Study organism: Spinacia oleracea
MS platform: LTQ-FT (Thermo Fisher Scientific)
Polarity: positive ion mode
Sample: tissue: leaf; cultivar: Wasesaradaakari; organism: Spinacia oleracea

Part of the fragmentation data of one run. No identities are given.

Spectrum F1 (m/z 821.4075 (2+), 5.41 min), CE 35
above 25% of base peak:
604.922,649.323,668.596,676.999,682.105,682.876,690.791,702.524,724.783,725.492,733.609,739.072,798.852,804.148,962.555,1059.475,1070.333,1071.428,1133.484,1169.487,1170.457,1226.279,1227.444,1246.452,1247.644,1363.593
5-25%:
583.523,673.546

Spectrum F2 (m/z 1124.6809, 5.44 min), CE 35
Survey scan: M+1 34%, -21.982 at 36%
above 25% of base peak:
1065.523,1066.569
5-25%:
994.551,995.544,1038.623,1105.591,1106.588
below 5%:
768.372,863.425,864.462,882.486,898.486,899.527,948.636,949.588,1022.684,1037.647,1061.700,1062.619,1067.540,1078.600,1095.566,1096.551,1107.741

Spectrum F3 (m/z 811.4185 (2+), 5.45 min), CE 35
above 25% of base peak:
666.047,680.030,736.269,737.008,787.982,1164.472
5-25%:
666.923,680.910,722.339,722.990,728.112,788.975,792.998,794.012,994.337,1065.413,1066.487,1165.474,1166.444,1221.491,1222.529
below 5%:
308.203,421.340,439.278,714.178,727.305,737.952,995.430

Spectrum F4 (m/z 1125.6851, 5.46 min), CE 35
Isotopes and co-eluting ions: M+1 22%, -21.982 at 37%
above 25% of base peak:
1066.558,1067.567,1107.568
5-25%:
996.579,1039.566,1106.585
below 5%:
864.435,865.484,899.432,900.511,950.512,995.749,1038.522,1063.675,1065.572,1068.616,1096.499,1097.569

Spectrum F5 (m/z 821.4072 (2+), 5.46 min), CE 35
above 25% of base peak:
478.322,583.223,600.814,668.253,677.491,680.419,682.260,690.569,693.651,701.854,725.053,733.671,738.677,770.831,798.978,800.776,803.820,804.725,962.622,1077.704,1133.508,1134.513,1169.434,1170.453,1226.491,1227.413,1246.508,1247.721

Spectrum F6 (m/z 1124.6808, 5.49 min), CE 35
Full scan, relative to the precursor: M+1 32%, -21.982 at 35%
above 25% of base peak:
1065.699,1066.614,1106.566
5-25%:
994.446,995.533,1038.579,1067.534,1105.567
below 5%:
863.440,864.463,898.465,899.529,912.604,948.614,949.580,967.629,1037.540,1062.732,1095.536,1096.668,1107.661

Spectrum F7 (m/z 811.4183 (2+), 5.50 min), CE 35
above 25% of base peak:
679.684,680.433,736.567
5-25%:
666.043,722.644,737.466,788.094,793.522,994.383,1065.383,1164.470,1165.522,1221.599,1222.539
below 5%:
308.200,538.167,666.958,671.542,681.457,723.603,727.579,728.320,788.964,792.725,995.583,1066.488,1166.513,1223.588

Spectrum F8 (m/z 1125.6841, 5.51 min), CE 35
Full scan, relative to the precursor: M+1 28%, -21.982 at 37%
above 25% of base peak:
1066.629,1067.580,1107.602
5-25%:
995.604,996.625,1068.626,1106.576
below 5%:
864.498,865.586,900.507,949.500,950.690,1038.074,1038.933,1039.730,1063.727,1065.654,1079.459,1096.603,1097.598,1108.525

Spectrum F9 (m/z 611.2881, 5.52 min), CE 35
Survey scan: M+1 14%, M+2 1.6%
above 25% of base peak:
397.172,398.194,448.260,449.200,578.273
5-25%:
195.067,196.155,236.190,366.243,368.225,369.309,399.302,436.179,437.115,450.227,579.273
below 5%:
174.146,192.208,237.152,337.263,349.202,365.206,367.329,434.518,435.262,438.084,592.155,593.187

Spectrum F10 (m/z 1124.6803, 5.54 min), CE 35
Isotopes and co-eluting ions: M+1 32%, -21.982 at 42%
above 25% of base peak:
1065.575,1066.581,1106.584
5-25%:
994.489,995.509,1038.572,1105.576
below 5%:
863.486,864.457,881.485,882.439,898.486,899.597,948.448,949.575,967.568,1037.573,1061.768,1062.797,1067.596,1095.550,1096.592,1107.702

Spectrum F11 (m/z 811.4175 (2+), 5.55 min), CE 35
above 25% of base peak:
679.998,736.555
5-25%:
665.997,680.952,722.384,723.108,727.593,737.443,787.985,793.190,1065.414,1066.438,1164.412,1165.464,1221.487,1222.454
below 5%:
308.196,421.183,439.154,666.829,671.118,728.448,788.956,794.026,994.438,995.413,1166.557,1358.587

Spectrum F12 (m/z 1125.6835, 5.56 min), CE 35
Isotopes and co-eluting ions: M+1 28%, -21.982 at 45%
above 25% of base peak:
1066.658,1067.601,1107.594
5-25%:
864.383,995.548,996.582,1066.007,1068.669,1106.558
below 5%:
769.486,786.329,865.390,899.548,900.602,912.505,950.536,1038.751,1039.636,1063.678,1079.318,1096.557,1097.675,1108.568

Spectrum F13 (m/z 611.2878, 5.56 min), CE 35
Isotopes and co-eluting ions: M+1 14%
above 25% of base peak:
397.225,398.202,448.139,449.151,578.181
5-25%:
195.156,196.179,236.123,365.202,366.157,368.170,369.204,399.238,436.191,437.134,450.173,579.225
below 5%:
174.078,192.176,224.235,237.222,336.309,367.146,435.166,438.220,561.327,592.235,593.193

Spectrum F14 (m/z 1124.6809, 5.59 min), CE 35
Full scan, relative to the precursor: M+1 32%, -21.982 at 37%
above 25% of base peak:
1065.553,1066.572,1106.572
5-25%:
994.498,995.493,1038.513,1067.559,1105.560
below 5%:
768.409,863.444,864.466,882.479,898.514,899.573,948.494,949.631,967.614,1037.494,1062.664,1095.666,1096.617,1107.795

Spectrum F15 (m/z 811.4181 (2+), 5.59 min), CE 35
above 25% of base peak:
680.061,736.579
5-25%:
666.082,680.933,722.309,722.910,737.451,787.829,788.572,793.511,1065.349,1066.426,1164.465,1165.501,1221.490,1222.489
below 5%:
308.197,538.246,667.029,671.820,723.617,727.604,728.512,780.268,994.433,995.415,1166.521,1223.521

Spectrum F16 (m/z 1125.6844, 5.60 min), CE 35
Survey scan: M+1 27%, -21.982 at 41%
above 25% of base peak:
1066.510,1067.558,1107.630
5-25%:
995.531,996.622,1039.612,1106.598
below 5%:
768.770,864.385,865.515,883.454,899.615,900.455,949.632,950.677,968.597,994.565,1023.583,1038.568,1062.498,1063.504,1068.633,1096.721,1097.610,1108.605

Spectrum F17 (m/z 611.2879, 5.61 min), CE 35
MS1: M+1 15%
above 25% of base peak:
397.229,398.255,448.217,449.220,578.285
5-25%:
195.123,196.211,236.174,365.314,366.151,368.229,369.211,399.323,436.344,437.180,450.295
below 5%:
192.148,224.052,237.240,337.343,349.339,367.166,381.261,435.450,438.131,579.315,592.111,593.225

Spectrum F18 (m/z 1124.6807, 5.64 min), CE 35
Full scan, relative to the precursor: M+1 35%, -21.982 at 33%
above 25% of base peak:
1065.590,1066.566,1106.587
5-25%:
994.602,995.565,1037.613,1038.628,1105.591
below 5%:
768.420,863.467,864.478,881.567,898.482,899.520,911.525,912.595,948.642,949.597,966.646,967.611,993.908,1061.636,1062.686,1067.577,1095.533,1096.550

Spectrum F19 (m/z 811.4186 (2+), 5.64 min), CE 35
above 25% of base peak:
679.781,680.466,736.551
5-25%:
665.999,722.661,727.645,737.354,788.068,793.617,994.392,1065.420,1066.484,1164.416,1165.434,1221.482,1222.519
below 5%:
308.223,456.203,666.851,671.215,681.328,723.454,728.416,738.027,788.861,792.940,1166.509,1223.688

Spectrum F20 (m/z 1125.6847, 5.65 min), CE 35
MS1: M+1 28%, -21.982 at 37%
above 25% of base peak:
1067.572,1107.594
5-25%:
996.595,1039.578,1066.470,1068.600,1106.694
below 5%:
769.446,864.440,865.515,899.803,900.628,950.584,995.519,1038.563,1063.720,1097.357,1108.729

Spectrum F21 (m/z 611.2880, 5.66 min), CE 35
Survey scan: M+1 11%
above 25% of base peak:
397.200,398.239,448.229,449.219,578.167
5-25%:
195.092,196.203,236.139,365.222,366.248,368.332,369.234,399.227,436.321,437.157,450.246
below 5%:
174.146,192.149,224.049,237.201,337.228,367.121,435.271,438.299,561.244,579.226,592.313,593.271

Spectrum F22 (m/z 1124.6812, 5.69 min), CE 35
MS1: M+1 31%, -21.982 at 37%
above 25% of base peak:
1065.522,1066.543,1106.594
5-25%:
994.541,995.582,1037.577,1038.565,1105.633
below 5%:
767.382,768.427,863.453,864.471,881.605,882.546,898.485,899.506,948.615,949.629,966.486,967.618,1061.593,1062.717,1067.528,1095.588,1096.607,1107.620

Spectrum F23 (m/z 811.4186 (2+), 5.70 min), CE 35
above 25% of base peak:
666.070,679.789,680.490,736.543
5-25%:
722.641,727.702,737.409,788.066,792.841,994.386,1065.387,1066.460,1164.472,1165.474,1221.478,1222.493
below 5%:
308.230,421.179,439.268,538.320,666.847,671.685,788.995,793.462,995.410,1067.510,1136.533,1166.601

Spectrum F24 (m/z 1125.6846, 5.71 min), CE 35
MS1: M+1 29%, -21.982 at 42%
above 25% of base peak:
1066.627,1067.568,1107.513
5-25%:
996.542,1039.577,1068.648
below 5%:
864.536,865.437,899.555,900.544,950.570,968.636,978.498,995.604,1038.552,1063.634,1097.619,1108.675

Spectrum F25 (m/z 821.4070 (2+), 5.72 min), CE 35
above 25% of base peak:
478.292,648.351,668.405,677.161,682.317,690.885,724.985,730.111,733.353,738.960,799.092,803.746,1070.454,1133.339,1134.904,1169.417,1226.479,1246.661
5-25%:
396.374,421.252,669.289,673.577,701.966,804.561,1071.596,1076.604,1141.666,1227.665

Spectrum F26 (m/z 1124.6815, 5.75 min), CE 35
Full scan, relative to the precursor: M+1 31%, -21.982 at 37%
above 25% of base peak:
1065.770,1066.549,1106.650
5-25%:
995.801,1038.580,1067.517
below 5%:
863.569,864.488,899.622,912.572,949.534,967.659,995.151,1022.480,1037.459,1062.734,1096.594,1105.892,1107.670

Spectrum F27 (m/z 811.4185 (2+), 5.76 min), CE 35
above 25% of base peak:
666.105,680.190,736.703,737.411
5-25%:
666.918,680.964,722.814,728.256,788.265,788.908,793.626,994.527,995.516,1065.281,1066.343,1164.605,1165.519,1166.453,1221.706,1222.515
below 5%:
308.313,538.298,723.657,756.362,794.437,1067.398,1223.542,1359.665

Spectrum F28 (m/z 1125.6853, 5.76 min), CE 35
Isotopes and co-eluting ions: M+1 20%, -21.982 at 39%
above 25% of base peak:
1066.705,1067.622,1107.614
5-25%:
995.593,996.603,1065.900,1106.567
below 5%:
742.463,864.523,865.444,882.474,899.773,900.546,949.597,950.498,994.538,1038.577,1039.655,1062.730,1063.698,1068.586,1079.645,1096.650,1097.637,1108.625

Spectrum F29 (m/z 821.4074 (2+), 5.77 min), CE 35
above 25% of base peak:
478.375,668.222,668.896,677.119,682.211,682.887,691.171,724.748,804.189,962.361,1070.415,1133.437,1169.330,1170.275,1226.416,1227.542,1246.455
5-25%:
421.357,577.284,583.331,648.164,659.778,729.932,733.857,771.161,795.605,1201.653,1247.667

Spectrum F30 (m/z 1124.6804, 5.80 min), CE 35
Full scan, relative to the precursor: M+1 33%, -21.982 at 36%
above 25% of base peak:
1065.571,1066.575,1106.598
5-25%:
994.539,995.626,1037.572,1038.594,1105.591
below 5%:
768.460,863.466,864.509,881.480,882.468,898.442,899.602,948.499,949.583,967.587,1022.652,1061.573,1062.664,1067.593,1095.655,1096.622,1107.617

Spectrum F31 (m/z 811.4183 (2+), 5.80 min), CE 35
above 25% of base peak:
680.020,736.577
5-25%:
666.050,680.892,722.563,737.387,787.879,788.577,793.180,1065.420,1066.501,1164.418,1165.468,1221.513,1222.456
below 5%:
308.175,538.105,666.994,714.038,723.464,727.576,728.440,780.530,794.024,994.414,995.444,1166.493,1223.511

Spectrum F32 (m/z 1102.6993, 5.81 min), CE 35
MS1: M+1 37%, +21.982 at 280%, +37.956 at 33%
above 25% of base peak:
665.205,666.234,1044.372,1084.503
5-25%:
339.207,391.320,392.326,485.287,486.103,504.332,607.327,608.368,632.264,647.288,648.325,834.142,874.310,892.210,971.512,989.490
below 5%:
340.291,505.300,514.480,745.791,746.539,893.127,1074.237,1083.418

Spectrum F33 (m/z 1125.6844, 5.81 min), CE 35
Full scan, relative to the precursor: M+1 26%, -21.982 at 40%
above 25% of base peak:
1066.825,1067.636,1107.557
5-25%:
996.606,1039.518,1068.747
below 5%:
767.466,769.370,864.688,865.510,882.360,883.494,900.589,950.710,968.744,995.797,1038.422,1063.653,1065.729,1096.966,1097.700,1106.234,1108.562

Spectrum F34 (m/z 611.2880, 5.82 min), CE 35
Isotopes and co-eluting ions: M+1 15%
above 25% of base peak:
397.356,398.281,448.166,449.188,578.226
5-25%:
195.121,196.177,236.156,365.226,366.271,368.218,369.177,399.362,436.266,437.175,450.254,579.333
below 5%:
174.099,192.230,224.120,237.167,337.217,367.226,435.210,438.191,561.200,592.255,593.244

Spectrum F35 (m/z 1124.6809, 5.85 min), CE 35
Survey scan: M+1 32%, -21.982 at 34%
above 25% of base peak:
1065.635,1066.602
5-25%:
995.544,1038.583,1105.747,1106.612
below 5%:
863.440,864.437,881.592,882.592,898.444,899.541,948.510,949.536,994.544,1037.591,1062.647,1067.671,1095.576,1096.574,1107.612

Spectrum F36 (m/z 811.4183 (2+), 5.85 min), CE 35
above 25% of base peak:
680.010,736.514
5-25%:
666.057,680.952,722.586,737.429,787.817,788.477,793.102,994.364,1065.419,1066.447,1164.472,1165.494,1221.510,1222.515
below 5%:
308.237,538.200,666.890,671.266,723.395,727.340,727.982,793.955,995.481,1166.438,1223.534,1359.564

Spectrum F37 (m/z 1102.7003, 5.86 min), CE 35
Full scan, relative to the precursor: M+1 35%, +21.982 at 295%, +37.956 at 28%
above 25% of base peak:
648.275,665.284,666.319,1044.343,1084.541
5-25%:
339.085,485.322,486.387,487.303,504.023,537.264,607.448,608.275,647.194,746.269,835.307,892.211,893.502
below 5%:
392.093,514.449,536.252,599.509,619.231,633.412,638.420,860.308,875.427,989.710

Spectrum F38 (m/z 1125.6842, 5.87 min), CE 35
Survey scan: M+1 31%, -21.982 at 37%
above 25% of base peak:
1066.726,1067.622,1107.596
5-25%:
996.523,1039.578,1065.838,1068.542,1106.681
below 5%:
769.465,864.428,865.334,899.423,900.221,949.578,950.589,967.591,968.600,995.539,1022.618,1023.641,1038.642,1062.807,1063.808,1079.246,1096.521,1097.552,1108.597

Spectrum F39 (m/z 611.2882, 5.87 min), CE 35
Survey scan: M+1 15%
above 25% of base peak:
397.169,398.204,448.250,449.236,578.189
5-25%:
195.095,196.112,236.164,365.228,366.231,369.182,399.229,436.227,437.181,450.300,579.367,593.267
below 5%:
174.177,224.189,237.168,334.255,336.255,337.153,367.113,368.260,434.221,435.219,592.218

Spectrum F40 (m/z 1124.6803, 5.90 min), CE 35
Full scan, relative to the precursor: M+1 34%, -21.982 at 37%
above 25% of base peak:
1065.698,1066.592,1106.604
5-25%:
995.550,1038.595,1067.534,1105.613
below 5%:
768.567,820.019,863.445,864.482,882.570,899.464,949.657,994.516,1037.654,1062.765,1095.567,1096.594,1107.648

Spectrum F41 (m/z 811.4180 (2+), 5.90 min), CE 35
above 25% of base peak:
666.062,679.732,680.468,736.576
5-25%:
722.653,727.656,737.445,788.118,793.379,1065.337,1066.459,1164.479,1165.478,1221.503,1222.520
below 5%:
308.245,658.100,666.924,671.579,681.425,723.451,728.504,780.424,788.891,994.367,995.406,1166.515,1223.367

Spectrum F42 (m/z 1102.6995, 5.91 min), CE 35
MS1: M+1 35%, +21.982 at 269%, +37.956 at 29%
above 25% of base peak:
665.263,666.334,1044.422,1084.608
5-25%:
340.323,485.385,486.258,504.385,607.121,608.245,647.224,648.296,892.263,989.417
below 5%:
339.270,372.250,391.366,392.296,505.163,535.017,597.863,632.277,633.376,834.326,860.219,893.534,970.848,1073.157

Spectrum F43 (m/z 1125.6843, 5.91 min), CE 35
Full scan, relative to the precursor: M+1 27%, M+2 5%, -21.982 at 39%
above 25% of base peak:
1066.732,1067.625,1107.583
5-25%:
995.628,996.562,1065.950,1068.591,1106.588
below 5%:
864.446,865.485,899.468,900.529,912.580,949.544,950.593,1038.644,1039.613,1050.579,1062.666,1063.708,1096.722,1097.695,1108.838

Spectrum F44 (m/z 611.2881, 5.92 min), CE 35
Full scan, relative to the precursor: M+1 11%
above 25% of base peak:
397.185,398.197,448.226,449.236,578.243
5-25%:
195.113,196.114,236.205,365.172,366.225,368.186,369.231,399.302,436.201,437.182,450.209,579.331
below 5%:
174.081,192.230,224.202,237.188,337.358,367.229,435.166,561.263,577.297,592.292,593.221

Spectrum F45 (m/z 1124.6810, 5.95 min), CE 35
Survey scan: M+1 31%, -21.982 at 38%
above 25% of base peak:
1065.592,1066.566,1106.557
5-25%:
994.541,995.570,1037.543,1038.584,1105.587
below 5%:
768.499,863.444,864.524,881.598,898.445,899.579,948.542,949.623,966.587,967.663,1061.655,1062.716,1067.519,1078.610,1095.528,1096.622,1107.625

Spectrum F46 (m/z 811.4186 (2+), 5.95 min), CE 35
above 25% of base peak:
680.045,736.640
5-25%:
666.100,666.917,680.893,722.592,727.660,737.379,787.812,788.531,793.246,1065.380,1066.378,1164.483,1165.551,1166.540,1221.456,1222.465
below 5%:
671.058,681.534,723.554,728.495,737.980,794.036,994.446,995.549,1137.485,1223.536

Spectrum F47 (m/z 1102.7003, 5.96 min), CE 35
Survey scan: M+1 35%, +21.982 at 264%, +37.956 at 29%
above 25% of base peak:
648.328,665.234,666.238
5-25%:
339.120,485.314,486.203,607.449,608.309,633.370,647.283,746.224,893.458,971.390,1043.769,1044.452,1083.878,1084.579
below 5%:
372.201,391.159,392.340,487.163,504.193,599.140,713.492,835.287,891.632,892.629,989.482

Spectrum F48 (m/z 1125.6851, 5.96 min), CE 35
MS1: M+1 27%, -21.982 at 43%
above 25% of base peak:
1067.589,1107.562
5-25%:
996.551,1039.609,1066.520,1068.617
below 5%:
864.453,865.545,900.591,950.622,968.764,995.437,1038.517,1063.746,1097.509,1106.343,1108.723

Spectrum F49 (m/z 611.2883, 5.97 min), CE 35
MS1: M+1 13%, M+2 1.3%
above 25% of base peak:
397.243,398.241,448.193,449.169,578.238
5-25%:
195.199,196.169,236.178,365.255,366.231,369.213,399.297,436.186,437.158,450.148,579.344
below 5%:
174.207,237.239,349.202,367.258,368.152,381.236,405.293,435.372,438.217,561.332,592.219,593.184

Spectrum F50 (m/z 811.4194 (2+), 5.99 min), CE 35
above 25% of base peak:
679.827,680.468,736.592
5-25%:
666.132,722.399,723.060,727.691,737.437,788.078,793.198,1065.464,1066.484,1164.485,1165.478,1166.497,1221.473,1222.508
below 5%:
308.200,538.298,666.962,671.168,681.439,728.603,788.954,793.919,994.377,995.390,1223.577

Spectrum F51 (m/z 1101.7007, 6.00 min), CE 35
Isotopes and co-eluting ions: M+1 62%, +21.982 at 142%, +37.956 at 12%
above 25% of base peak:
665.204
5-25%:
485.309,486.296,607.160,632.211,647.277,1043.343,1083.526
below 5%:
339.211,357.186,372.214,391.305,456.058,504.218,514.255,536.158,579.237,598.392,619.368,745.088,833.512,834.455,859.281,874.107,891.388,892.454,970.377,988.202
